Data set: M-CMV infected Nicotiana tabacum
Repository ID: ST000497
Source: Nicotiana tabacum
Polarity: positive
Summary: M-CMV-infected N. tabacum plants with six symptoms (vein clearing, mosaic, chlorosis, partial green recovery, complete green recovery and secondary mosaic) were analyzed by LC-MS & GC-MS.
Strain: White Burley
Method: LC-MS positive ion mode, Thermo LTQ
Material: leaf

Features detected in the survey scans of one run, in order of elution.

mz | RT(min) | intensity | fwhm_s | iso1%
198.0 | 3.60 | 1.7e7 | 2 | -
199.0 | 3.60 | 5.3e6 | 2 | 14
182.2 | 3.60 | 1.6e6 | 2 | 16
204.1 | 3.60 | 1.2e6 | 2 | 16
384.0 | 3.60 | 2.4e5 | 2 | -
377.7 | 3.60 | 1.5e5 | 3 | -
446.1 | 3.60 | 7.9e4 | 3 | -
447.1 | 3.60 | 7.1e4 | 3 | -
181.2 | 3.60 | 5.6e6 | 2 | -
203.1 | 3.60 | 3.8e6 | 2 | -
180.2 | 3.60 | 1.8e6 | 2 | -
383.0 | 3.60 | 3.7e5 | 2 | -
136.1 | 3.60 | 1.6e5 | 4 | -
382.2 | 3.60 | 1.2e5 | 2 | -
232.9 | 3.60 | 9.3e4 | 2 | -
219.1 | 3.60 | 6.3e4 | 2 | -
135.1 | 3.61 | 5.2e5 | 4 | -
202.2 | 3.61 | 3.0e5 | 2 | -
179.2 | 3.61 | 2.6e5 | 2 | -
262.3 | 3.61 | 2.2e5 | 2 | 15
151.1 | 3.61 | 2.0e5 | 4 | -
415.2 | 3.61 | 5.6e4 | 2 | -
96.2 | 3.62 | 3.0e5 | 2 | -
134.1 | 3.62 | 7.6e4 | 3 | -
174.3 | 3.62 | 6.0e4 | 2 | -
322.2 | 3.66 | 1.0e5 | 2 | 18
519.1 | 3.68 | 1.1e5 | 2 | 29
823.3 | 3.69 | 6.3e4 | 2 | 49
522.4 | 3.74 | 2.1e5 | 2 | -
95.8 | 3.74 | 1.8e5 | 5 | -
523.4 | 3.74 | 1.7e5 | 2 | 43
371.1 | 3.75 | 3.6e5 | 2 | 20
393.4 | 3.75 | 2.1e5 | 2 | 26
209.2 | 3.75 | 5.4e4 | 2 | -
839.3 | 3.77 | 7.3e4 | 2 | 41
280.1 | 3.81 | 1.1e5 | 4 | 15
316.0 | 3.82 | 6.6e4 | 2 | 24
321.3 | 3.82 | 5.5e4 | 2 | 26
151.1 | 3.83 | 2.2e5 | 2 | -
150.1 | 3.83 | 6.6e5 | 2 | -
182.0 | 3.83 | 1.0e5 | 3 | -
149.2 | 3.83 | 6.2e4 | 3 | -
167.0 | 3.83 | 5.4e4 | 3 | -
180.1 | 3.84 | 2.5e5 | 2 | -
95.5 | 3.87 | 9.9e4 | 8 | -
254.0 | 3.87 | 8.1e4 | 2 | 20
821.2 | 3.89 | 6.6e4 | 2 | 42
457.1 | 3.91 | 2.7e5 | 2 | 26
479.3 | 3.91 | 1.3e5 | 2 | 29
474.1 | 3.91 | 8.9e4 | 3 | 22
373.1 | 3.91 | 1.2e5 | 2 | 20
395.3 | 3.91 | 1.0e5 | 2 | 23
195.2 | 3.91 | 5.4e4 | 4 | -
194.2 | 3.92 | 1.7e5 | 2 | -
171.2 | 3.93 | 7.8e4 | 2 | -
228.0 | 3.93 | 7.7e4 | 2 | 22
319.1 | 3.94 | 6.5e4 | 2 | 22
206.1 | 3.96 | 1.0e5 | 2 | -
303.4 | 3.99 | 5.4e4 | 2 | -
301.2 | 3.99 | 2.0e5 | 2 | -
324.3 | 3.99 | 1.6e5 | 2 | -
302.2 | 3.99 | 9.9e4 | 2 | -
325.3 | 3.99 | 9.2e4 | 2 | 34
626.2 | 3.99 | 7.7e4 | 2 | 59
625.2 | 3.99 | 7.6e4 | 2 | -
300.3 | 4.00 | 9.4e4 | 2 | -
319.1 | 4.00 | 7.4e4 | 2 | -
195.1 | 4.01 | 7.8e4 | 4 | -
190.1 | 4.02 | 6.8e4 | 3 | -
172.2 | 4.02 | 6.0e4 | 3 | -
459.2 | 4.06 | 9.1e4 | 2 | 27
481.4 | 4.06 | 6.4e4 | 2 | 22
823.3 | 4.07 | 1.7e5 | 2 | 44
845.6 | 4.07 | 5.4e4 | 2 | 47
181.1 | 4.11 | 4.4e5 | 3 | -
821.2 | 4.12 | 2.7e5 | 2 | 43
843.4 | 4.12 | 7.4e4 | 2 | 45
191.1 | 4.14 | 6.1e4 | 2 | -
278.3 | 4.16 | 5.0e6 | 2 | 25
591.2 | 4.16 | 6.1e4 | 2 | -
209.2 | 4.17 | 1.2e5 | 2 | -
553.3 | 4.17 | 1.1e5 | 2 | 52
531.3 | 4.17 | 9.4e4 | 2 | 35
547.5 | 4.17 | 6.4e4 | 2 | -
548.1 | 4.18 | 3.7e5 | 2 | 52
348.2 | 4.19 | 6.9e4 | 2 | 16
342.2 | 4.22 | 2.0e5 | 2 | 18
212.0 | 4.22 | 1.4e6 | 2 | 25
217.2 | 4.22 | 7.2e4 | 2 | -
211.3 | 4.23 | 2.2e5 | 3 | -
195.2 | 4.23 | 2.2e5 | 2 | -
194.2 | 4.23 | 6.4e4 | 2 | -
250.2 | 4.24 | 7.5e4 | 2 | 21
549.2 | 4.27 | 8.2e4 | 2 | -
550.2 | 4.27 | 5.3e4 | 2 | 24
246.3 | 4.28 | 1.8e5 | 2 | 19
450.3 | 4.29 | 5.4e5 | 2 | 25
455.3 | 4.29 | 4.0e5 | 2 | 23
290.4 | 4.30 | 1.1e5 | 2 | 25
95.6 | 4.32 | 1.3e5 | 11 | -
359.3 | 4.35 | 1.2e5 | 2 | 27
357.3 | 4.36 | 6.8e4 | 2 | 30
372.1 | 4.37 | 1.2e5 | 2 | 20
96.1 | 4.39 | 3.5e5 | 6 | -
807.4 | 4.45 | 1.7e5 | 3 | 52
102.1 | 4.47 | 1.3e5 | 129 | -
304.1 | 4.47 | 8.5e4 | 24 | -
955.5 | 4.48 | 5.3e4 | 2 | 46
291.2 | 4.51 | 6.7e4 | 2 | 26
96.0 | 4.52 | 3.6e5 | 2 | -
92.9 | 4.52 | 8.5e4 | 76 | -
347.4 | 4.52 | 7.0e4 | 2 | -
325.3 | 4.52 | 6.1e4 | 2 | 18
96.7 | 4.52 | 1.6e6 | 86 | -
403.3 | 4.54 | 1.2e5 | 2 | 40
97.8 | 4.54 | 6.3e4 | 89 | -
425.3 | 4.54 | 5.4e4 | 2 | 13
301.3 | 4.55 | 6.0e4 | 26 | -
374.2 | 4.56 | 8.2e4 | 2 | 26
95.6 | 4.57 | 1.6e5 | 3 | -
470.3 | 4.57 | 1.3e6 | 2 | 26
475.4 | 4.57 | 4.7e5 | 2 | 26
394.3 | 4.58 | 2.1e5 | 2 | 28
399.3 | 4.58 | 1.1e5 | 2 | 23
805.4 | 4.61 | 1.0e5 | 2 | 47
226.0 | 4.62 | 8.3e6 | 2 | -
227.1 | 4.62 | 2.3e6 | 2 | 14
209.2 | 4.62 | 1.0e6 | 2 | -
208.2 | 4.62 | 6.3e5 | 2 | -
231.1 | 4.62 | 4.3e5 | 2 | 26
210.2 | 4.62 | 2.6e5 | 2 | 14
433.8 | 4.62 | 9.8e4 | 2 | 45
439.0 | 4.62 | 6.8e4 | 2 | 32
207.3 | 4.63 | 1.1e5 | 2 | -
230.3 | 4.63 | 5.9e4 | 2 | -
225.2 | 4.63 | 7.0e5 | 3 | -
490.2 | 4.64 | 3.6e5 | 2 | 34
495.3 | 4.64 | 8.1e4 | 2 | 30
390.1 | 4.65 | 8.1e4 | 2 | -
389.2 | 4.65 | 6.8e4 | 2 | -
502.2 | 4.66 | 7.5e4 | 2 | 35
507.5 | 4.66 | 5.6e4 | 2 | 33
331.1 | 4.67 | 2.0e5 | 2 | -
314.2 | 4.67 | 1.8e5 | 2 | -
315.2 | 4.67 | 1.0e5 | 2 | -
332.1 | 4.67 | 9.7e4 | 2 | -
336.3 | 4.67 | 8.3e4 | 2 | -
268.3 | 4.68 | 8.8e4 | 2 | -
466.1 | 4.69 | 7.2e4 | 2 | 40
471.5 | 4.69 | 5.6e4 | 2 | 25
502.2 | 4.75 | 8.6e4 | 2 | 37
507.5 | 4.76 | 9.5e4 | 2 | 35
805.4 | 4.76 | 3.5e5 | 2 | 39
827.5 | 4.77 | 1.3e5 | 2 | 37
216.1 | 4.77 | 5.8e4 | 2 | -
274.3 | 4.78 | 9.0e5 | 3 | 18
318.4 | 4.78 | 3.3e5 | 2 | 22
288.4 | 4.80 | 6.1e4 | 5 | 24
214.3 | 4.81 | 5.3e4 | 2 | -
230.3 | 4.82 | 1.6e5 | 2 | 18
346.2 | 4.83 | 2.3e6 | 2 | 20
351.4 | 4.83 | 8.1e5 | 2 | 19
679.1 | 4.83 | 3.3e5 | 1 | 36
293.2 | 4.83 | 9.6e4 | 2 | 19
213.1 | 4.83 | 9.3e4 | 2 | -
311.2 | 4.83 | 8.0e4 | 2 | 29
227.2 | 4.83 | 7.5e4 | 2 | -
701.3 | 4.83 | 6.6e4 | 2 | 43
158.1 | 4.83 | 1.3e5 | 2 | -
310.2 | 4.83 | 5.5e4 | 4 | -
310.4 | 4.84 | 5.5e4 | 3 | -
186.2 | 4.85 | 5.2e5 | 2 | 14
244.2 | 4.85 | 3.1e5 | 2 | 24
266.2 | 4.85 | 1.0e5 | 2 | 26
288.4 | 4.85 | 2.9e5 | 2 | 22
95.6 | 4.85 | 1.9e5 | 5 | -
268.3 | 4.85 | 5.3e4 | 2 | -
228.2 | 4.88 | 3.1e5 | 2 | 18
282.3 | 4.88 | 1.8e5 | 3 | 16
288.4 | 4.90 | 7.5e5 | 1 | 19
96.1 | 4.90 | 3.6e5 | 13 | -
345.4 | 4.92 | 9.9e4 | 2 | -
287.3 | 4.92 | 8.6e4 | 2 | -
244.4 | 4.93 | 7.2e4 | 2 | -
393.5 | 4.94 | 1.3e5 | 3 | 25
291.2 | 4.95 | 1.4e5 | 2 | 21
348.2 | 4.96 | 8.3e5 | 2 | 23
404.1 | 4.96 | 5.6e5 | 2 | 27
353.4 | 4.96 | 4.1e5 | 2 | 21
409.3 | 4.96 | 1.4e5 | 2 | 22
213.2 | 4.96 | 6.2e4 | 2 | -
683.1 | 4.96 | 5.8e4 | 2 | 30
225.3 | 4.96 | 2.8e5 | 2 | 17
599.5 | 4.96 | 9.0e4 | 3 | 44
371.3 | 4.96 | 7.3e4 | 2 | -
302.5 | 4.97 | 2.4e5 | 2 | 25
346.5 | 4.97 | 1.0e5 | 2 | -
996.1 | 5.00 | 1.1e5 | 2 | 38
183.1 | 5.00 | 6.7e4 | 2 | -
316.5 | 5.01 | 4.9e5 | 2 | 21
